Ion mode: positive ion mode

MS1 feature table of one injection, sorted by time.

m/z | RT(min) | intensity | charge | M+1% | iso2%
143.966 | 11.25 | 2.6e1 | - | - | -
480.300 | 11.26 | 5.3e1 | - | - | -
547.291 | 11.26 | 2.3e1 | - | - | -
997.621 | 11.26 | 2.1e1 | - | - | -
636.205 | 11.27 | 3.1e1 | - | - | -
633.201 | 11.28 | 7.5e1 | - | - | -
141.960 | 11.28 | 4.4e1 | - | - | -
335.264 | 11.30 | 6.1e1 | 1 | 27 | -
452.249 | 11.31 | 6.2e1 | - | - | -
287.631 | 11.31 | 3.1e1 | - | - | -
113.017 | 11.31 | 2.1e1 | - | - | -
546.783 | 11.31 | 1.7e1 | - | - | -
619.259 | 11.31 | 3.2e1 | - | - | -
696.418 | 11.31 | 2.0e1 | - | - | -
412.213 | 11.32 | 4.5e1 | - | - | -
452.242 | 11.33 | 5.5e1 | - | - | -
532.355 | 11.34 | 6.1e1 | - | - | -
637.205 | 11.34 | 4.6e1 | - | - | -
562.270 | 11.34 | 2.3e1 | - | - | -
184.075 | 11.34 | 1.7e1 | - | - | -
633.203 | 11.35 | 7.9e1 | - | - | -
543.296 | 11.35 | 2.3e1 | - | - | -
112.517 | 11.35 | 1.9e1 | - | - | -
515.326 | 11.35 | 1.8e1 | - | - | -
115.969 | 11.36 | 2.1e1 | - | - | -
601.260 | 11.37 | 2.9e1 | - | - | -
115.966 | 11.37 | 2.7e1 | - | - | -
182.974 | 11.37 | 2.1e1 | - | - | -
639.203 | 11.37 | 1.7e1 | - | - | -
561.271 | 11.37 | 8.2e1 | - | - | -
632.192 | 11.37 | 5.7e1 | - | - | -
596.316 | 11.37 | 4.7e1 | - | - | -
634.210 | 11.37 | 3.9e1 | - | - | -
184.982 | 11.37 | 2.4e1 | - | - | -
141.961 | 11.38 | 4.9e1 | - | - | -
637.197 | 11.38 | 4.2e1 | - | - | -
498.320 | 11.38 | 3.6e1 | - | - | -
636.199 | 11.38 | 3.3e1 | - | - | -
532.350 | 11.39 | 6.2e1 | - | - | -
261.224 | 11.40 | 7.3e1 | - | - | -
569.239 | 11.40 | 3.0e1 | - | - | -
498.311 | 11.40 | 2.7e1 | - | - | -
955.572 | 11.40 | 2.1e1 | - | - | -
1056.576 | 11.40 | 2.0e1 | - | - | -
263.242 | 11.40 | 1.7e1 | - | - | -
470.234 | 11.42 | 7.2e1 | - | - | -
525.259 | 11.42 | 1.8e1 | - | - | -
259.208 | 11.42 | 6.5e1 | - | - | -
275.202 | 11.42 | 3.0e1 | - | - | -
1051.624 | 11.42 | 2.9e1 | - | - | -
533.223 | 11.42 | 1.9e1 | - | - | -
560.193 | 11.43 | 3.0e1 | - | - | -
547.357 | 11.43 | 2.7e1 | - | - | -
337.271 | 11.44 | 6.5e1 | - | - | -
111.521 | 11.44 | 2.6e1 | - | - | -
143.958 | 11.44 | 2.1e1 | - | - | -
1065.453 | 11.44 | 2.0e1 | - | - | -
701.368 | 11.44 | 1.9e1 | - | - | -
558.176 | 11.45 | 5.3e1 | - | - | -
1026.563 | 11.45 | 4.9e1 | - | - | -
528.255 | 11.46 | 2.7e1 | - | - | -
473.154 | 11.46 | 2.0e1 | - | - | -
526.265 | 11.46 | 1.9e1 | - | - | -
452.238 | 11.47 | 7.7e1 | - | - | -
412.212 | 11.47 | 5.4e1 | - | - | -
532.217 | 11.47 | 2.1e1 | - | - | -
1028.577 | 11.47 | 1.9e1 | - | - | -
984.565 | 11.48 | 6.5e1 | - | - | -
1012.513 | 11.48 | 3.3e1 | - | - | -
1013.551 | 11.48 | 2.6e1 | - | - | -
158.002 | 11.48 | 1.7e1 | - | - | -
542.324 | 11.48 | 4.5e1 | - | - | -
140.999 | 11.48 | 1.9e1 | - | - | -
1038.455 | 11.48 | 1.9e1 | - | - | -
984.551 | 11.49 | 6.5e1 | - | - | -
287.128 | 11.49 | 1.8e1 | - | - | -
527.241 | 11.50 | 7.8e1 | - | - | -
229.050 | 11.50 | 4.2e1 | - | - | -
997.638 | 11.50 | 3.1e1 | - | - | -
490.259 | 11.50 | 2.4e1 | - | - | -
1066.444 | 11.50 | 1.7e1 | - | - | -
1011.526 | 11.51 | 6.3e1 | - | - | -
561.185 | 11.51 | 6.2e1 | - | - | -
158.961 | 11.51 | 4.5e1 | - | - | -
141.959 | 11.51 | 3.3e1 | - | - | -
130.969 | 11.51 | 2.6e1 | - | - | -
1067.444 | 11.51 | 2.1e1 | - | - | -
480.302 | 11.52 | 8.6e1 | - | - | -
559.179 | 11.52 | 4.8e1 | - | - | -
1010.503 | 11.52 | 2.8e1 | - | - | -
1009.512 | 11.53 | 6.0e1 | - | - | -
992.608 | 11.53 | 8.5e1 | - | - | -
259.207 | 11.53 | 7.1e1 | - | - | -
983.549 | 11.53 | 7.0e1 | - | - | -
460.287 | 11.53 | 6.6e1 | - | - | -
1024.583 | 11.53 | 5.4e1 | - | - | -
985.560 | 11.53 | 4.2e1 | - | - | -
467.120 | 11.53 | 2.9e1 | - | - | -
259.210 | 11.54 | 6.8e1 | - | - | -
561.192 | 11.54 | 5.5e1 | 1 | 46 | 74
558.178 | 11.54 | 4.8e1 | - | - | -
1075.496 | 11.54 | 4.2e1 | 1 | 51 | 103
241.196 | 11.54 | 3.3e1 | - | - | -
471.250 | 11.55 | 5.5e1 | - | - | -
506.277 | 11.55 | 3.7e1 | - | - | -
1073.481 | 11.55 | 3.6e1 | - | - | -
413.217 | 11.55 | 2.7e1 | - | - | -
541.756 | 11.55 | 2.2e1 | - | - | -
596.319 | 11.55 | 1.9e1 | - | - | -
1054.638 | 11.55 | 1.7e1 | - | - | -
489.265 | 11.56 | 8.2e1 | - | - | -
561.376 | 11.56 | 6.5e1 | - | - | -
523.359 | 11.56 | 4.7e1 | - | - | -
229.048 | 11.56 | 4.7e1 | - | - | -
560.177 | 11.56 | 3.5e1 | - | - | -
581.287 | 11.56 | 2.3e1 | - | - | -
1056.626 | 11.56 | 2.3e1 | - | - | -
1065.451 | 11.56 | 2.1e1 | - | - | -
542.309 | 11.57 | 4.3e1 | - | - | -
412.215 | 11.58 | 4.9e1 | - | - | -
529.255 | 11.58 | 3.7e1 | - | - | -
452.244 | 11.59 | 8.2e1 | - | - | -
546.787 | 11.59 | 2.8e1 | - | - | -
511.248 | 11.59 | 2.0e1 | - | - | -
636.205 | 11.59 | 1.8e1 | - | - | -
568.236 | 11.59 | 5.8e1 | - | - | -
543.279 | 11.59 | 5.3e1 | - | - | -
545.787 | 11.59 | 2.7e1 | - | - | -
570.242 | 11.59 | 2.0e1 | - | - | -
571.244 | 11.60 | 3.4e1 | - | - | -
635.207 | 11.61 | 4.9e1 | - | - | -
553.283 | 11.61 | 3.5e1 | 1 | 39 | -
619.252 | 11.61 | 3.1e1 | - | - | -
269.175 | 11.61 | 1.9e1 | - | - | -
569.247 | 11.63 | 5.4e1 | - | - | -
262.229 | 11.63 | 3.2e1 | - | - | -
406.188 | 11.64 | 2.3e1 | - | - | -
286.125 | 11.64 | 2.0e1 | - | - | -
533.353 | 11.64 | 5.2e1 | - | - | -
309.214 | 11.64 | 2.4e1 | - | - | -
243.212 | 11.65 | 3.4e1 | - | - | -
543.776 | 11.65 | 3.0e1 | - | - | -
113.014 | 11.65 | 1.7e1 | - | - | -
635.200 | 11.66 | 5.5e1 | - | - | -
596.314 | 11.66 | 3.0e1 | - | - | -
601.275 | 11.66 | 2.0e1 | - | - | -
617.239 | 11.66 | 1.7e1 | - | - | -
580.288 | 11.67 | 6.0e1 | - | - | -
407.187 | 11.68 | 1.9e1 | - | - | -
112.517 | 11.69 | 1.7e1 | - | - | -
110.019 | 11.70 | 3.6e1 | - | - | -
619.276 | 11.70 | 2.4e1 | - | - | -
115.968 | 11.72 | 2.6e1 | - | - | -
141.965 | 11.73 | 6.0e1 | - | - | -
111.519 | 11.73 | 3.2e1 | - | - | -
335.155 | 11.74 | 2.0e1 | - | - | -
598.311 | 11.75 | 3.3e1 | - | - | -
494.327 | 11.76 | 2.3e1 | - | - | -
619.285 | 11.78 | 2.0e1 | - | - | -
128.951 | 11.80 | 2.7e1 | - | - | -
112.519 | 11.80 | 2.3e1 | - | - | -
241.894 | 11.80 | 2.3e1 | - | - | -
523.293 | 11.80 | 6.8e1 | - | - | -
523.286 | 11.84 | 6.4e1 | - | - | -
497.341 | 11.84 | 5.5e1 | - | - | -
100.509 | 11.84 | 4.3e1 | - | - | -
139.990 | 11.87 | 4.8e1 | - | - | -
115.966 | 11.90 | 3.2e1 | - | - | -
529.251 | 11.90 | 2.0e1 | - | - | -
112.518 | 11.90 | 2.0e1 | - | - | -
117.963 | 11.90 | 1.7e1 | - | - | -
572.441 | 11.91 | 5.0e1 | - | - | -
143.962 | 11.91 | 2.9e1 | - | - | -
184.991 | 11.91 | 2.8e1 | - | - | -
113.966 | 11.91 | 5.1e1 | - | - | -
184.986 | 11.91 | 2.5e1 | - | - | -
497.348 | 11.92 | 4.6e1 | - | - | -
454.367 | 11.92 | 2.2e1 | - | - | -
241.886 | 11.92 | 1.9e1 | - | - | -
253.045 | 11.93 | 2.6e1 | - | - | -
186.963 | 11.94 | 3.3e1 | - | - | -
115.968 | 11.94 | 2.5e1 | - | - | -
128.955 | 11.94 | 2.5e1 | - | - | -
660.492 | 11.94 | 1.9e1 | - | - | -
507.278 | 11.95 | 6.6e1 | 1 | 35 | -
529.409 | 11.95 | 3.3e1 | - | - | -
545.394 | 11.96 | 2.1e1 | - | - | -
529.243 | 11.96 | 1.7e1 | - | - | -
489.137 | 11.97 | 1.8e1 | - | - | -
498.407 | 11.97 | 5.8e1 | - | - | -
529.419 | 11.98 | 3.3e1 | - | - | -
660.506 | 11.98 | 1.7e1 | - | - | -
468.387 | 11.99 | 7.2e1 | - | - | -
291.256 | 11.99 | 6.9e1 | - | - | -
261.223 | 11.99 | 4.9e1 | - | - | -
441.370 | 11.99 | 4.6e1 | - | - | -
459.325 | 11.99 | 2.3e1 | - | - | -
471.250 | 12.00 | 5.3e1 | - | - | -
322.295 | 12.00 | 3.2e1 | - | - | -
573.437 | 12.00 | 2.4e1 | - | - | -
